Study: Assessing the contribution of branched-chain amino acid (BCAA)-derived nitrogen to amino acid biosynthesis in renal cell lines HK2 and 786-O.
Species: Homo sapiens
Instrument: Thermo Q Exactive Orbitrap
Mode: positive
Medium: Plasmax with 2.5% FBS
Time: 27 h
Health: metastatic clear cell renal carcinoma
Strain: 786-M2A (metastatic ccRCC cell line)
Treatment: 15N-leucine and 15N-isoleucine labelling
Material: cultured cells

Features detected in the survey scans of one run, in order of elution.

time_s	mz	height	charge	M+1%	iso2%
251	217.055	2.7e5	-	-	-
251	144.101	2.5e5	-	-	-
251	106.086	1.9e5	-	-	-
251	155.106	1.3e5	-	-	-
251	212.086	1.2e5	-	-	-
251	211.068	8.5e4	-	-	-
252	174.125	7.7e5	-	-	-
252	371.229	3.2e5	-	-	-
252	196.080	2.7e5	-	-	-
252	461.095	2.4e5	1	32	-
252	141.065	1.6e5	-	-	-
252	264.158	1.5e5	-	-	-
252	540.445	1.4e5	-	-	-
252	128.143	1.3e5	-	-	-
252	215.125	1.2e5	-	-	-
252	179.127	9.5e4	-	-	-
253	250.050	5.0e5	-	-	-
253	85.027	3.3e5	-	-	-
253	204.041	3.1e5	-	-	-
253	204.138	2.7e5	-	-	-
253	459.098	2.7e5	-	-	-
253	189.086	2.3e5	-	-	-
253	177.062	2.0e5	-	-	-
253	212.105	1.4e5	-	-	-
253	194.048	1.3e5	-	-	-
253	176.065	1.3e5	-	-	-
253	584.471	1.0e5	-	-	-
253	249.184	8.6e4	-	-	-
255	98.984	6.4e5	-	-	-
255	118.081	5.1e5	-	-	-
255	144.101	3.3e5	-	-	-
255	419.313	2.3e5	-	-	-
255	89.071	1.9e5	-	-	-
255	184.057	1.8e5	-	-	-
255	167.106	1.5e5	-	-	-
255	221.138	1.4e5	-	-	-
256	100.112	1.0e6	-	-	-
256	145.049	7.1e5	-	-	-
256	148.060	2.5e5	-	-	-
256	206.146	1.1e5	-	-	-
257	131.047	3.4e5	-	-	-
257	236.072	2.3e5	-	-	-
259	204.130	9.8e5	-	-	-
259	204.150	6.1e5	-	-	-
259	205.120	4.7e5	-	-	-
259	204.106	2.9e5	-	-	-
259	204.203	2.8e5	-	-	-
259	537.164	2.3e5	-	-	-
259	113.059	1.1e5	-	-	-
259	161.092	1.1e5	-	-	-
260	116.070	5.0e5	-	-	-
260	204.135	4.6e5	-	-	-
260	204.101	2.5e5	-	-	-
260	204.141	2.0e5	-	-	-
260	117.067	1.3e5	-	-	-
260	209.091	1.1e5	-	-	-
260	200.201	9.3e4	-	-	-
261	204.092	6.6e5	-	-	-
262	98.984	6.2e5	-	-	-
262	118.120	4.1e5	-	-	-
262	118.069	2.8e5	-	-	-
262	204.084	1.7e5	-	-	-
262	245.149	1.1e5	-	-	-
262	131.053	8.5e4	-	-	-
264	274.909	1.2e5	-	-	-
265	204.115	6.0e5	-	-	-
265	118.094	3.4e5	-	-	-
265	191.127	1.3e5	-	-	-
266	127.072	8.0e5	-	-	-
266	118.098	7.6e5	-	-	-
266	118.121	6.7e5	-	-	-
266	118.049	4.0e5	-	-	-
266	97.991	2.6e5	-	-	-
266	176.139	1.7e5	-	-	-
266	283.026	1.6e5	-	-	-
267	118.072	1.0e6	1	5	-
267	118.093	5.4e5	-	-	-
267	118.071	3.7e5	1	15	-
267	118.078	3.2e5	-	-	-
267	364.341	1.6e5	-	-	-
267	104.107	1.4e5	-	-	-
267	80.049	1.2e5	-	-	-
269	235.164	4.5e5	-	-	-
269	99.055	2.9e5	-	-	-
269	288.191	1.0e5	-	-	-
270	140.068	2.7e5	-	-	-
270	240.170	1.8e5	-	-	-
270	328.331	1.8e5	-	-	-
270	170.096	1.3e5	-	-	-
270	418.315	1.2e5	-	-	-
271	257.074	1.1e5	-	-	-
273	118.091	8.0e5	-	-	-
273	102.091	4.7e5	-	-	-
273	133.093	2.8e5	-	-	-
273	460.099	1.8e5	-	-	-
273	118.106	1.5e5	-	-	-
273	118.109	1.5e5	-	-	-
273	344.185	1.1e5	-	-	-
274	335.156	3.1e5	-	-	-
274	291.069	3.1e5	-	-	-
